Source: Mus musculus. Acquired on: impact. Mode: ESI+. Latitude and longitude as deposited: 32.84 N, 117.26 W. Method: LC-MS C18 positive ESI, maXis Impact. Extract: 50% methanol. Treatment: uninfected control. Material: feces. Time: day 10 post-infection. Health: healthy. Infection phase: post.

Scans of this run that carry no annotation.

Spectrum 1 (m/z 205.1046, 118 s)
peak_list <- data.frame(mz_array = c(118.070, 130.070, 132.085, 142.069, 143.077, 144.085, 146.065, 159.096, 170.064, 188.074),
  intensity_array = c(90, 19, 27, 21, 49, 42, 100, 16, 19, 17))

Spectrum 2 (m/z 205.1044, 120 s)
peak_list <- data.frame(mz_array = c(115.059, 118.070, 130.070, 132.085, 142.070, 143.077, 144.085, 146.065, 159.096, 170.064),
  intensity_array = c(19, 100, 19, 30, 23, 46, 41, 92, 16, 16))

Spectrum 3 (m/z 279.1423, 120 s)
peak_list <- data.frame(mz_array = c(70.072, 84.052, 86.102, 91.059, 116.076, 119.056, 130.089, 134.066, 136.080, 137.082),
  intensity_array = c(8, 7, 7, 10, 29, 14, 6, 6, 100, 9))

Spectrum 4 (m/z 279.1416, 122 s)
peak_list <- data.frame(mz_array = c(70.071, 86.101, 91.060, 110.075, 116.076, 119.053, 120.084, 129.106, 136.081, 147.117),
  intensity_array = c(7, 8, 12, 8, 34, 15, 7, 6, 100, 7))

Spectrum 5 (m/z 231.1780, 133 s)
peak_list <- data.frame(mz_array = c(69.074, 72.087, 84.050, 84.086, 86.103, 87.106, 110.075, 120.086, 130.093, 170.065),
  intensity_array = c(11, 27, 8, 18, 100, 5, 10, 11, 9, 10))

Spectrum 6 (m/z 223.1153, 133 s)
peak_list <- data.frame(mz_array = c(84.085, 86.103, 103.058, 107.054, 110.077, 120.086, 121.089, 130.092, 131.054, 166.090),
  intensity_array = c(13, 6, 20, 5, 7, 100, 6, 7, 6, 9))

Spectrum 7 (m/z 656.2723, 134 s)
peak_list <- data.frame(mz_array = c(74.067, 181.066, 182.085, 195.082, 199.077, 258.113, 259.114, 271.135, 306.089, 330.167),
  intensity_array = c(13, 43, 40, 27, 25, 100, 14, 15, 12, 42))

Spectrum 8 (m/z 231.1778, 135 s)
peak_list <- data.frame(mz_array = c(70.073, 72.087, 84.086, 86.102, 87.106, 110.079, 130.090, 132.107, 136.082),
  intensity_array = c(6, 59, 16, 100, 5, 12, 9, 12, 5))

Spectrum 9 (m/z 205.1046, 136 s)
peak_list <- data.frame(mz_array = c(115.059, 118.070, 132.086, 142.070, 143.077, 144.085, 146.065, 159.096, 170.064, 188.075),
  intensity_array = c(19, 98, 31, 23, 53, 49, 100, 19, 20, 18))

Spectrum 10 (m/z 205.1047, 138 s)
peak_list <- data.frame(mz_array = c(115.059, 118.070, 130.070, 132.085, 142.070, 143.077, 144.085, 146.065, 159.096, 170.064),
  intensity_array = c(20, 100, 22, 30, 23, 49, 43, 98, 15, 18))

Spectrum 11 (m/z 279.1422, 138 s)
peak_list <- data.frame(mz_array = c(91.060, 100.082, 110.076, 116.075, 118.091, 119.055, 120.083, 121.032, 123.084, 136.080),
  intensity_array = c(18, 10, 9, 23, 11, 22, 10, 7, 8, 100))

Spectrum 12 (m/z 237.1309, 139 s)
peak_list <- data.frame(mz_array = c(84.086, 94.070, 103.060, 110.078, 120.085, 121.089, 130.090, 131.054, 166.091, 203.941),
  intensity_array = c(14, 5, 6, 7, 100, 9, 6, 5, 16, 6))

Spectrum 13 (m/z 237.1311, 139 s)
peak_list <- data.frame(mz_array = c(70.071, 84.086, 103.060, 110.077, 120.086, 121.090, 130.094, 147.118, 149.066, 166.090),
  intensity_array = c(4, 10, 15, 4, 100, 7, 9, 5, 4, 16))

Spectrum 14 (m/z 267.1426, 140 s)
peak_list <- data.frame(mz_array = c(74.066, 84.085, 107.054, 110.076, 120.085, 121.089, 130.091, 147.118, 166.092, 175.123),
  intensity_array = c(16, 14, 5, 8, 100, 8, 7, 6, 22, 6))

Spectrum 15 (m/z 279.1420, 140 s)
peak_list <- data.frame(mz_array = c(70.071, 91.059, 100.081, 110.076, 116.076, 118.090, 119.054, 120.085, 123.083, 136.080),
  intensity_array = c(9, 17, 8, 7, 25, 8, 14, 24, 9, 100))

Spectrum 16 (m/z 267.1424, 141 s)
peak_list <- data.frame(mz_array = c(74.067, 84.085, 110.077, 120.085, 121.089, 129.109, 130.091, 146.064, 158.099, 166.090),
  intensity_array = c(23, 9, 16, 100, 9, 9, 8, 7, 7, 19))

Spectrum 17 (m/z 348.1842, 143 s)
peak_list <- data.frame(mz_array = c(84.050, 86.102, 102.060, 126.060, 144.071, 154.055, 171.081, 189.091, 197.131, 243.138),
  intensity_array = c(27, 51, 26, 63, 59, 43, 30, 100, 26, 21))

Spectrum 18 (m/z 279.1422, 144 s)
peak_list <- data.frame(mz_array = c(91.060, 110.077, 116.075, 119.054, 120.085, 123.084, 130.090, 136.080, 137.085, 166.091),
  intensity_array = c(16, 7, 29, 19, 12, 14, 5, 100, 6, 5))

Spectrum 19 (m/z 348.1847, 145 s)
peak_list <- data.frame(mz_array = c(86.102, 102.060, 110.076, 126.060, 144.070, 154.054, 171.081, 189.090, 197.131, 243.138),
  intensity_array = c(55, 20, 25, 64, 38, 34, 30, 100, 20, 18))

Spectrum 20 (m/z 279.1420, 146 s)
peak_list <- data.frame(mz_array = c(70.071, 84.087, 91.060, 110.076, 116.075, 119.054, 120.086, 123.084, 136.080, 137.084),
  intensity_array = c(9, 6, 21, 8, 25, 19, 12, 9, 100, 7))

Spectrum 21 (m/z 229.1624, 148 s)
peak_list <- data.frame(mz_array = c(70.072, 72.087, 84.086, 86.102, 87.107, 110.077, 116.076, 130.093, 158.097, 175.123),
  intensity_array = c(34, 23, 21, 90, 8, 12, 100, 10, 9, 27))

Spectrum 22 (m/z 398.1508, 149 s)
peak_list <- data.frame(mz_array = c(118.038, 130.036, 130.092, 147.063, 149.079, 151.988, 197.046, 268.083, 269.084, 380.135),
  intensity_array = c(26, 11, 10, 100, 33, 48, 10, 63, 10, 26))

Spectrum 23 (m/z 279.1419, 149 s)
peak_list <- data.frame(mz_array = c(70.072, 84.086, 91.060, 110.076, 116.076, 119.054, 120.086, 129.108, 136.080, 137.083),
  intensity_array = c(9, 2, 17, 4, 25, 19, 7, 2, 100, 6))

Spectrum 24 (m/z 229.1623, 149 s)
peak_list <- data.frame(mz_array = c(69.077, 70.072, 72.088, 84.087, 86.102, 110.077, 116.075, 130.097, 158.096, 175.124),
  intensity_array = c(10, 36, 13, 10, 72, 15, 100, 7, 9, 31))

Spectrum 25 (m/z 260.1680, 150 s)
peak_list <- data.frame(mz_array = c(84.050, 84.087, 86.103, 120.086, 129.108, 130.056, 130.092, 132.107, 143.122, 189.127),
  intensity_array = c(44, 28, 100, 28, 22, 17, 22, 82, 63, 21))

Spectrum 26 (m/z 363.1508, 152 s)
peak_list <- data.frame(mz_array = c(86.040, 86.101, 110.077, 129.109, 150.062, 232.114, 260.107, 278.117, 304.096, 305.101),
  intensity_array = c(15, 7, 10, 7, 7, 6, 35, 42, 100, 14))

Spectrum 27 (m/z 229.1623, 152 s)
peak_list <- data.frame(mz_array = c(69.076, 70.071, 72.087, 84.087, 86.102, 87.106, 110.076, 116.076, 117.079, 175.124),
  intensity_array = c(6, 32, 4, 4, 73, 3, 4, 100, 4, 4))

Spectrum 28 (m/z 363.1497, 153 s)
peak_list <- data.frame(mz_array = c(84.050, 86.040, 86.102, 110.076, 136.080, 260.106, 278.116, 279.123, 304.097, 305.099),
  intensity_array = c(9, 18, 8, 8, 9, 27, 42, 6, 100, 11))

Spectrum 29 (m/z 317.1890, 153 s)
peak_list <- data.frame(mz_array = c(84.086, 86.102, 110.076, 116.076, 129.107, 130.091, 132.107, 141.070, 143.122, 173.133),
  intensity_array = c(50, 84, 90, 52, 52, 42, 69, 36, 35, 100))

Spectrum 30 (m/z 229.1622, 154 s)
peak_list <- data.frame(mz_array = c(69.077, 70.071, 72.087, 84.086, 86.102, 87.106, 116.075, 117.079, 130.091),
  intensity_array = c(6, 28, 2, 6, 68, 3, 100, 4, 2))

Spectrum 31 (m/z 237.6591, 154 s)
peak_list <- data.frame(mz_array = c(72.087, 84.087, 86.102, 110.077, 127.091, 129.107, 130.091, 141.107, 142.091, 147.118),
  intensity_array = c(19, 100, 54, 35, 17, 42, 73, 26, 31, 44))

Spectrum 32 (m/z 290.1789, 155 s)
peak_list <- data.frame(mz_array = c(74.066, 84.086, 86.102, 110.076, 129.106, 130.092, 131.086, 132.106, 143.122, 189.127),
  intensity_array = c(31, 30, 73, 31, 23, 16, 37, 100, 89, 39))

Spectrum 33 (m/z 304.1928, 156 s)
peak_list <- data.frame(mz_array = c(74.066, 86.102, 100.081, 102.096, 110.076, 125.064, 130.091, 132.107, 145.102, 156.082),
  intensity_array = c(37, 68, 64, 27, 53, 35, 30, 44, 100, 26))

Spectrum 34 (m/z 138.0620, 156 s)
peak_list <- data.frame(mz_array = c(78.040, 79.047, 80.055, 95.042, 96.049, 108.049, 109.058, 124.044, 138.059),
  intensity_array = c(41, 20, 7, 4, 20, 13, 3, 8, 100))

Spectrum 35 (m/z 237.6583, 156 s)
peak_list <- data.frame(mz_array = c(72.087, 84.087, 86.102, 129.107, 130.091, 141.106, 142.091, 147.117, 156.106, 201.129),
  intensity_array = c(36, 100, 51, 27, 73, 30, 26, 34, 23, 21))

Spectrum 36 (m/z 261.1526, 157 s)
peak_list <- data.frame(mz_array = c(84.050, 84.086, 86.102, 110.075, 120.085, 130.070, 132.086, 144.086, 159.096, 170.064),
  intensity_array = c(74, 33, 100, 26, 25, 31, 40, 52, 62, 77))

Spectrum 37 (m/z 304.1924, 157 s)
peak_list <- data.frame(mz_array = c(74.066, 84.086, 85.034, 86.102, 100.081, 110.076, 125.065, 132.106, 145.102, 156.081),
  intensity_array = c(40, 22, 32, 58, 84, 48, 38, 50, 100, 27))

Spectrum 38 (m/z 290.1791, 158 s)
peak_list <- data.frame(mz_array = c(72.087, 74.066, 84.049, 84.086, 86.102, 131.087, 132.107, 143.123, 159.081, 189.128),
  intensity_array = c(14, 32, 13, 14, 69, 28, 100, 69, 13, 34))

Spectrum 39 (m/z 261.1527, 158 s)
peak_list <- data.frame(mz_array = c(84.050, 84.087, 86.103, 120.085, 130.070, 130.091, 132.086, 144.086, 159.097, 170.065),
  intensity_array = c(38, 36, 73, 51, 29, 32, 60, 70, 100, 66))

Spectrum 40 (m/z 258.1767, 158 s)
peak_list <- data.frame(mz_array = c(70.071, 72.087, 84.050, 86.102, 110.076, 138.096, 158.096, 175.124, 182.132, 183.117),
  intensity_array = c(28, 36, 56, 74, 30, 51, 40, 76, 39, 100))

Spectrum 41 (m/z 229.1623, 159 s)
peak_list <- data.frame(mz_array = c(69.076, 70.071, 72.087, 84.086, 86.102, 116.075, 117.079, 130.091, 132.106, 187.148),
  intensity_array = c(2, 34, 35, 7, 53, 100, 5, 4, 2, 3))

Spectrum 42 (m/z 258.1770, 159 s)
peak_list <- data.frame(mz_array = c(72.087, 84.050, 86.102, 110.076, 116.076, 138.096, 158.097, 175.123, 182.134, 183.117),
  intensity_array = c(30, 37, 83, 30, 34, 65, 41, 81, 29, 100))

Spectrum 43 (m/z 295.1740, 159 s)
peak_list <- data.frame(mz_array = c(84.086, 86.102, 110.076, 120.087, 129.107, 130.091, 136.080, 147.117, 165.060, 182.086),
  intensity_array = c(26, 100, 11, 17, 23, 36, 43, 37, 21, 11))

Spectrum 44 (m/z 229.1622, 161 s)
peak_list <- data.frame(mz_array = c(70.072, 72.087, 84.086, 86.102, 87.105, 116.075, 117.078, 132.107),
  intensity_array = c(31, 37, 3, 57, 2, 100, 6, 3))

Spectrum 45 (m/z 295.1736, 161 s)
peak_list <- data.frame(mz_array = c(84.087, 86.102, 120.085, 123.049, 129.107, 130.091, 136.079, 147.118, 165.059, 182.084),
  intensity_array = c(11, 100, 9, 7, 13, 18, 42, 16, 21, 11))

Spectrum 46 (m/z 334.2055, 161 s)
peak_list <- data.frame(mz_array = c(84.050, 86.102, 102.060, 130.091, 132.106, 157.102, 173.096, 175.112, 197.132, 233.153),
  intensity_array = c(15, 23, 37, 100, 30, 14, 32, 38, 14, 17))

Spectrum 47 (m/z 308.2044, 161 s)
peak_list <- data.frame(mz_array = c(84.087, 86.102, 130.091, 137.112, 220.185, 221.169, 262.194, 264.210, 266.189, 308.200),
  intensity_array = c(7, 8, 6, 67, 8, 29, 11, 45, 26, 100))

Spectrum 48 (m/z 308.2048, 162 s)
peak_list <- data.frame(mz_array = c(129.107, 130.092, 137.112, 220.185, 221.169, 262.195, 264.211, 265.214, 266.190, 308.201),
  intensity_array = c(7, 7, 71, 7, 25, 10, 48, 8, 23, 100))

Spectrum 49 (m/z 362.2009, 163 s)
peak_list <- data.frame(mz_array = c(86.102, 102.060, 132.107, 140.075, 158.086, 168.070, 185.096, 197.133, 203.107, 243.138),
  intensity_array = c(28, 25, 32, 69, 25, 18, 24, 29, 100, 33))

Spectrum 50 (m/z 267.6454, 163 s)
peak_list <- data.frame(mz_array = c(70.072, 86.102, 103.060, 110.077, 120.085, 130.092, 136.080, 137.064, 158.098, 175.123),
  intensity_array = c(11, 13, 28, 14, 100, 12, 13, 25, 13, 37))

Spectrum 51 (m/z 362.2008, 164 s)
peak_list <- data.frame(mz_array = c(86.102, 102.060, 132.107, 140.075, 158.087, 168.070, 185.096, 197.133, 203.107, 243.138),
  intensity_array = c(38, 30, 28, 75, 21, 18, 22, 28, 100, 30))

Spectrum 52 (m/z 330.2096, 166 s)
peak_list <- data.frame(mz_array = c(70.072, 72.087, 86.102, 110.076, 120.086, 129.107, 130.091, 217.121, 229.159, 282.183),
  intensity_array = c(65, 44, 87, 92, 40, 40, 39, 100, 70, 68))

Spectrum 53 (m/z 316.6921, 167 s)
peak_list <- data.frame(mz_array = c(70.071, 84.086, 86.102, 110.076, 129.107, 130.091, 147.117, 173.134, 175.123, 229.158),
  intensity_array = c(52, 66, 100, 57, 82, 81, 74, 49, 48, 79))

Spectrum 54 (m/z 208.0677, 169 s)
peak_list <- data.frame(mz_array = c(92.055, 116.054, 134.065, 144.049, 148.044, 162.059, 163.063),
  intensity_array = c(2, 14, 17, 26, 8, 100, 7))

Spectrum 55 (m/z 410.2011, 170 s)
peak_list <- data.frame(mz_array = c(72.087, 102.060, 136.080, 162.059, 165.059, 182.085, 201.127, 208.064, 247.111, 293.117),
  intensity_array = c(31, 37, 53, 100, 32, 56, 57, 28, 43, 46))

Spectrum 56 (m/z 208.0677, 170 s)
peak_list <- data.frame(mz_array = c(92.055, 116.054, 134.065, 144.049, 145.052, 148.044, 162.059, 163.063),
  intensity_array = c(2, 14, 17, 28, 2, 9, 100, 7))

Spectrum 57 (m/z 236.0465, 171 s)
peak_list <- data.frame(mz_array = c(84.086, 86.102, 116.054, 120.085, 130.091, 133.057, 144.049, 161.052, 162.059, 178.055),
  intensity_array = c(15, 33, 26, 24, 17, 21, 28, 30, 100, 17))

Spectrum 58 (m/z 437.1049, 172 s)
peak_list <- data.frame(mz_array = c(120.085, 162.060, 163.063, 190.054, 208.065, 229.158, 230.046, 231.049, 264.022, 282.032),
  intensity_array = c(2, 28, 3, 4, 4, 2, 100, 11, 6, 13))

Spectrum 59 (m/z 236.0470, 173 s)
peak_list <- data.frame(mz_array = c(84.087, 86.102, 116.054, 120.084, 134.064, 144.048, 161.051, 162.059, 210.048, 228.057),
  intensity_array = c(12, 20, 10, 26, 17, 18, 11, 100, 11, 10))

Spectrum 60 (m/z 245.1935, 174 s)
peak_list <- data.frame(mz_array = c(84.086, 86.102, 134.063, 144.050, 162.060, 192.036, 202.022, 210.048, 220.032, 238.043),
  intensity_array = c(13, 99, 10, 16, 100, 14, 12, 18, 17, 20))

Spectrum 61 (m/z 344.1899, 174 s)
peak_list <- data.frame(mz_array = c(70.071, 86.103, 110.077, 116.076, 130.092, 141.107, 155.122, 185.096, 200.144, 229.160),
  intensity_array = c(96, 93, 67, 57, 39, 39, 89, 77, 57, 100))

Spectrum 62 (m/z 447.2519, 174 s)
peak_list <- data.frame(mz_array = c(86.102, 129.108, 147.117, 162.059, 173.133, 187.148, 199.185, 201.128, 217.123, 247.116),
  intensity_array = c(100, 25, 29, 47, 60, 35, 33, 61, 41, 49))

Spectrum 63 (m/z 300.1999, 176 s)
peak_list <- data.frame(mz_array = c(70.071, 84.086, 86.102, 110.077, 116.075, 120.086, 129.107, 130.093, 141.107, 157.138),
  intensity_array = c(62, 34, 100, 39, 42, 43, 28, 29, 54, 37))

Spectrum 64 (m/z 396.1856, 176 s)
peak_list <- data.frame(mz_array = c(86.102, 102.061, 110.077, 120.086, 136.081, 140.075, 166.091, 185.096, 203.107, 277.122),
  intensity_array = c(30, 23, 27, 51, 29, 64, 59, 33, 100, 29))

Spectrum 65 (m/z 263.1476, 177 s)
peak_list <- data.frame(mz_array = c(70.072, 72.087, 91.060, 103.059, 110.076, 116.075, 120.086, 121.089, 145.033, 177.060),
  intensity_array = c(6, 6, 6, 13, 6, 22, 100, 8, 11, 7))

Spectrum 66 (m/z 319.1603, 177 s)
peak_list <- data.frame(mz_array = c(86.102, 110.076, 173.132, 231.080, 233.143, 259.122, 277.133, 278.138, 284.117, 302.127),
  intensity_array = c(10, 10, 10, 29, 9, 32, 100, 11, 16, 32))

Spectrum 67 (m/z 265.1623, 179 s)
peak_list <- data.frame(mz_array = c(70.071, 72.087, 103.059, 110.076, 116.076, 120.086, 121.089, 166.091, 177.069, 221.059),
  intensity_array = c(4, 14, 12, 3, 17, 100, 9, 5, 3, 3))

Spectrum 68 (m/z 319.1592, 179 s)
peak_list <- data.frame(mz_array = c(86.102, 110.076, 136.081, 173.132, 231.080, 259.122, 277.133, 278.137, 284.116, 302.128),
  intensity_array = c(17, 12, 15, 10, 22, 35, 100, 13, 16, 30))

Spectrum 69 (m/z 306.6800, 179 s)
peak_list <- data.frame(mz_array = c(84.087, 86.102, 110.076, 129.107, 130.091, 147.117, 156.081, 175.123, 221.168, 264.211),
  intensity_array = c(29, 84, 100, 41, 33, 23, 26, 39, 29, 49))

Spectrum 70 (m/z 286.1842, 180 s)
peak_list <- data.frame(mz_array = c(70.072, 84.087, 86.102, 110.076, 116.076, 120.085, 129.107, 130.090, 143.123, 147.117),
  intensity_array = c(24, 27, 100, 54, 100, 38, 37, 23, 99, 19))

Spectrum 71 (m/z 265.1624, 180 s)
peak_list <- data.frame(mz_array = c(70.072, 72.087, 103.060, 110.077, 116.076, 120.086, 121.089, 166.091),
  intensity_array = c(5, 11, 12, 4, 20, 100, 9, 4))

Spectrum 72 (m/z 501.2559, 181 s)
peak_list <- data.frame(mz_array = c(86.102, 110.076, 166.101, 167.098, 194.096, 195.091, 211.122, 239.118, 263.143, 483.235),
  intensity_array = c(18, 80, 94, 18, 17, 37, 61, 100, 61, 28))

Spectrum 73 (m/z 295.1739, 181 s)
peak_list <- data.frame(mz_array = c(70.072, 84.051, 84.087, 86.102, 110.076, 120.085, 129.106, 130.091, 136.080, 175.124),
  intensity_array = c(31, 21, 42, 100, 39, 35, 70, 40, 100, 24))

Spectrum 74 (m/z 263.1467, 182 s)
peak_list <- data.frame(mz_array = c(70.072, 72.087, 84.086, 91.060, 93.075, 103.059, 110.076, 116.076, 120.086, 121.089),
  intensity_array = c(7, 2, 2, 2, 2, 12, 5, 24, 100, 7))

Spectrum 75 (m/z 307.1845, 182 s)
peak_list <- data.frame(mz_array = c(70.071, 84.087, 86.102, 110.077, 112.092, 129.107, 136.081, 137.065, 147.118, 170.100),
  intensity_array = c(100, 25, 29, 27, 83, 17, 15, 40, 16, 18))

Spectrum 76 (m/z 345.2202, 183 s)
peak_list <- data.frame(mz_array = c(72.086, 86.102, 110.076, 127.091, 130.092, 141.107, 152.075, 169.102, 186.128, 201.127),
  intensity_array = c(33, 65, 32, 68, 31, 83, 45, 45, 100, 39))

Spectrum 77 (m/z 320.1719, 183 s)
peak_list <- data.frame(mz_array = c(72.087, 84.087, 86.102, 110.077, 114.097, 120.086, 129.107, 136.081, 159.118, 173.132),
  intensity_array = c(18, 12, 37, 16, 20, 17, 14, 12, 100, 18))

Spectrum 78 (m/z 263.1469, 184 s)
peak_list <- data.frame(mz_array = c(70.072, 84.087, 103.060, 110.077, 116.076, 120.086, 121.089, 130.091),
  intensity_array = c(6, 3, 12, 4, 24, 100, 8, 3))

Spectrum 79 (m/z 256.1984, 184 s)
peak_list <- data.frame(mz_array = c(84.087, 108.086, 110.076, 120.086, 220.173, 221.176, 225.058, 238.184, 239.187, 256.194),
  intensity_array = c(4, 4, 4, 11, 41, 5, 4, 76, 8, 100))

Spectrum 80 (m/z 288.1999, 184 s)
peak_list <- data.frame(mz_array = c(72.087, 84.086, 86.102, 110.077, 120.085, 129.107, 130.109, 132.107, 143.123, 170.100),
  intensity_array = c(35, 7, 35, 11, 7, 100, 8, 11, 25, 7))

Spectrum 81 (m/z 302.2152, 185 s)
peak_list <- data.frame(mz_array = c(72.087, 86.102, 110.076, 120.086, 129.106, 132.107, 143.123, 157.138, 175.125, 195.095),
  intensity_array = c(43, 75, 21, 21, 14, 17, 100, 32, 14, 14))

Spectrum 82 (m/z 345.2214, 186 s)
peak_list <- data.frame(mz_array = c(72.087, 86.102, 141.107, 142.091, 166.091, 169.102, 187.112, 201.127, 212.096, 229.121),
  intensity_array = c(52, 55, 52, 30, 52, 38, 100, 25, 46, 33))

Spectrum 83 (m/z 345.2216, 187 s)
peak_list <- data.frame(mz_array = c(72.087, 86.102, 127.092, 141.107, 142.091, 166.091, 169.101, 187.112, 201.127, 212.095),
  intensity_array = c(46, 56, 26, 39, 36, 36, 28, 100, 39, 35))

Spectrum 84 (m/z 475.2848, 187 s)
peak_list <- data.frame(mz_array = c(86.102, 143.123, 148.065, 185.096, 187.148, 188.151, 215.144, 216.102, 244.097, 261.148),
  intensity_array = c(34, 10, 11, 8, 100, 12, 29, 9, 9, 26))

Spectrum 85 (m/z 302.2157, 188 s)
peak_list <- data.frame(mz_array = c(72.087, 84.087, 86.102, 110.076, 130.092, 132.106, 143.122, 147.117, 188.075, 203.144),
  intensity_array = c(74, 35, 100, 35, 47, 78, 74, 35, 55, 38))

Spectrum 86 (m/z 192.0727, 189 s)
peak_list <- data.frame(mz_array = c(91.060, 110.076, 118.070, 128.054, 129.054, 132.049, 146.065, 147.068),
  intensity_array = c(3, 2, 7, 50, 4, 10, 100, 6))

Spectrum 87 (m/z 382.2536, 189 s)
peak_list <- data.frame(mz_array = c(86.102, 110.076, 120.086, 136.081, 146.065, 173.133, 178.137, 192.069, 223.159, 251.153),
  intensity_array = c(23, 100, 28, 14, 72, 15, 28, 37, 49, 19))

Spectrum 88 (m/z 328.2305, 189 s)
peak_list <- data.frame(mz_array = c(70.071, 72.087, 84.087, 86.102, 110.076, 120.085, 136.080, 175.124, 185.169, 229.159),
  intensity_array = c(27, 16, 16, 45, 25, 35, 18, 16, 20, 100))

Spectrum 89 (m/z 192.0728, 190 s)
peak_list <- data.frame(mz_array = c(91.060, 118.070, 128.054, 129.055, 132.049, 146.065, 147.068),
  intensity_array = c(3, 6, 50, 5, 16, 100, 6))

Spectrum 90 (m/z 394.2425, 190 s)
peak_list <- data.frame(mz_array = c(70.071, 72.086, 86.102, 110.077, 120.086, 136.080, 182.086, 185.169, 279.137, 280.139),
  intensity_array = c(32, 14, 100, 19, 22, 40, 19, 59, 81, 13))

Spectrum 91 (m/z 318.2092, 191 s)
peak_list <- data.frame(mz_array = c(84.086, 86.102, 110.077, 113.076, 120.086, 130.090, 132.107, 136.081, 147.117, 219.137),
  intensity_array = c(37, 55, 53, 47, 100, 32, 47, 54, 34, 31))

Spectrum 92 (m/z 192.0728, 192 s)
peak_list <- data.frame(mz_array = c(91.060, 104.055, 118.070, 128.054, 129.055, 132.049, 146.065, 147.068),
  intensity_array = c(3, 2, 6, 53, 5, 19, 100, 7))

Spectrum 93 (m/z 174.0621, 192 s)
peak_list <- data.frame(mz_array = c(91.060, 104.055, 105.051, 117.063, 118.070, 128.054, 129.052, 132.049, 146.065, 147.068),
  intensity_array = c(8, 11, 4, 5, 8, 100, 12, 36, 69, 5))

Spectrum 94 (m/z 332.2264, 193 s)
peak_list <- data.frame(mz_array = c(72.087, 74.066, 86.102, 127.092, 128.112, 132.106, 173.133, 175.084, 215.143, 233.154),
  intensity_array = c(73, 46, 76, 83, 74, 71, 82, 43, 44, 100))

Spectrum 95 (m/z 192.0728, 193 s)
peak_list <- data.frame(mz_array = c(91.060, 104.055, 118.070, 128.054, 129.054, 132.049, 146.065, 147.068),
  intensity_array = c(2, 2, 6, 54, 5, 19, 100, 7))

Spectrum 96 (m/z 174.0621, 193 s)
peak_list <- data.frame(mz_array = c(91.060, 104.055, 105.050, 117.062, 118.070, 128.055, 129.052, 132.049, 146.065, 147.068),
  intensity_array = c(8, 9, 3, 2, 6, 100, 16, 34, 73, 7))

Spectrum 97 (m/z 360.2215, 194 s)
peak_list <- data.frame(mz_array = c(72.087, 86.102, 102.060, 116.075, 120.086, 132.106, 197.133, 201.127, 243.138, 247.115),
  intensity_array = c(65, 100, 47, 23, 73, 51, 75, 89, 84, 30))

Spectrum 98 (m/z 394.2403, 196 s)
peak_list <- data.frame(mz_array = c(72.087, 86.102, 110.077, 120.086, 129.108, 130.091, 136.080, 166.092, 185.170, 279.136),
  intensity_array = c(33, 100, 39, 74, 23, 23, 65, 23, 74, 27))

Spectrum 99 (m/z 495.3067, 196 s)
peak_list <- data.frame(mz_array = c(112.117, 129.144, 155.123, 225.095, 350.178, 421.214, 452.257, 466.272, 467.276, 478.272),
  intensity_array = c(24, 15, 34, 26, 17, 37, 31, 100, 35, 44))

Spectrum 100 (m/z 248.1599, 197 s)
peak_list <- data.frame(mz_array = c(84.087, 91.060, 107.054, 112.117, 113.076, 131.054, 155.123, 210.072, 225.095, 226.098),
  intensity_array = c(14, 10, 11, 20, 11, 10, 59, 16, 100, 14))

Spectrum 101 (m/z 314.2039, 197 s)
peak_list <- data.frame(mz_array = c(70.072, 86.102, 110.077, 120.085, 140.086, 158.097, 175.123, 215.143, 255.149, 272.174),
  intensity_array = c(33, 100, 30, 17, 17, 23, 54, 34, 44, 36))

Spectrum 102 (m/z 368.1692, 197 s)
peak_list <- data.frame(mz_array = c(110.077, 120.086, 132.085, 136.080, 144.086, 159.097, 166.091, 170.065, 173.133, 267.138),
  intensity_array = c(15, 50, 25, 30, 25, 100, 37, 17, 28, 24))

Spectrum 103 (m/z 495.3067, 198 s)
peak_list <- data.frame(mz_array = c(112.117, 129.143, 155.122, 225.094, 350.178, 421.215, 452.257, 466.272, 467.275, 478.272),
  intensity_array = c(26, 17, 37, 28, 18, 41, 31, 100, 35, 45))

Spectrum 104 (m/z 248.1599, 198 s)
peak_list <- data.frame(mz_array = c(84.087, 91.060, 107.054, 112.117, 113.076, 131.054, 155.122, 210.071, 225.095, 226.098),
  intensity_array = c(15, 10, 11, 23, 12, 12, 61, 16, 100, 14))

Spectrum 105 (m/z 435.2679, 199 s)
peak_list <- data.frame(mz_array = c(86.102, 120.086, 129.107, 147.117, 173.132, 185.169, 199.112, 204.138, 227.107, 318.179),
  intensity_array = c(100, 33, 47, 33, 41, 91, 75, 59, 87, 47))

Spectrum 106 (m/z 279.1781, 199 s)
peak_list <- data.frame(mz_array = c(69.076, 86.102, 87.106, 103.059, 120.086, 121.089, 131.053, 166.090, 191.075),
  intensity_array = c(7, 100, 4, 4, 56, 5, 2, 12, 4))

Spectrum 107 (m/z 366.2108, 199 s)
peak_list <- data.frame(mz_array = c(72.087, 86.102, 120.086, 128.111, 136.081, 159.096, 160.084, 166.090, 173.133, 267.136),
  intensity_array = c(34, 26, 86, 100, 40, 35, 25, 69, 34, 32))

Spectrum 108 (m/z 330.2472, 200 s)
peak_list <- data.frame(mz_array = c(72.087, 84.087, 86.102, 110.076, 120.086, 132.106, 171.154, 172.157, 199.148, 231.174),
  intensity_array = c(78, 7, 15, 9, 7, 9, 100, 6, 13, 19))

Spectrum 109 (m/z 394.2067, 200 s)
peak_list <- data.frame(mz_array = c(86.102, 120.086, 136.081, 166.091, 188.078, 201.127, 229.158, 231.116, 233.100, 277.122),
  intensity_array = c(45, 100, 67, 69, 41, 49, 36, 37, 36, 60))

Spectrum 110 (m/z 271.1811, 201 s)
peak_list <- data.frame(mz_array = c(84.086, 107.054, 112.117, 135.049, 150.072, 155.122, 163.080, 165.095, 191.074, 206.121),
  intensity_array = c(23, 100, 46, 20, 57, 58, 24, 28, 50, 14))

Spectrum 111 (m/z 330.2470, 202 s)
peak_list <- data.frame(mz_array = c(72.087, 84.086, 86.102, 110.076, 120.086, 128.111, 130.091, 171.153, 173.133, 174.136),
  intensity_array = c(14, 6, 49, 8, 16, 16, 6, 14, 100, 5))

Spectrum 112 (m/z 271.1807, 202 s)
peak_list <- data.frame(mz_array = c(84.087, 107.054, 112.117, 121.069, 135.048, 150.072, 155.123, 163.080, 165.095, 191.074),
  intensity_array = c(24, 100, 38, 16, 16, 38, 50, 15, 19, 47))

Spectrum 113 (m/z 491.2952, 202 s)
peak_list <- data.frame(mz_array = c(70.072, 86.102, 155.123, 185.169, 279.137, 280.141, 421.214, 452.255, 466.271, 478.272),
  intensity_array = c(14, 17, 10, 12, 100, 18, 9, 7, 26, 12))

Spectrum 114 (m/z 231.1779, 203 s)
peak_list <- data.frame(mz_array = c(70.071, 72.087, 73.089, 86.102, 107.054, 110.077, 121.070, 132.107),
  intensity_array = c(2, 100, 3, 17, 3, 2, 2, 14))

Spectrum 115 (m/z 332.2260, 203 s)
peak_list <- data.frame(mz_array = c(72.087, 84.086, 86.102, 110.076, 120.086, 121.070, 128.112, 130.092, 147.117, 173.133),
  intensity_array = c(7, 8, 52, 11, 28, 6, 15, 7, 6, 100))

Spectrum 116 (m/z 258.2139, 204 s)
peak_list <- data.frame(mz_array = c(81.075, 84.087, 95.090, 110.076, 120.087, 121.104, 222.189, 240.199, 241.203, 256.193),
  intensity_array = c(6, 4, 5, 10, 20, 4, 40, 100, 11, 3))

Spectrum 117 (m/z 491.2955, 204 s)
peak_list <- data.frame(mz_array = c(86.102, 120.085, 136.080, 155.123, 229.207, 265.089, 279.138, 421.216, 466.272, 478.273),
  intensity_array = c(54, 30, 27, 45, 27, 56, 100, 28, 68, 36))

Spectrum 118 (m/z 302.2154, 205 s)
peak_list <- data.frame(mz_array = c(69.077, 86.102, 87.106, 120.085, 129.106, 132.106, 143.123, 144.125, 171.116, 189.127),
  intensity_array = c(5, 100, 5, 12, 7, 21, 79, 5, 5, 6))
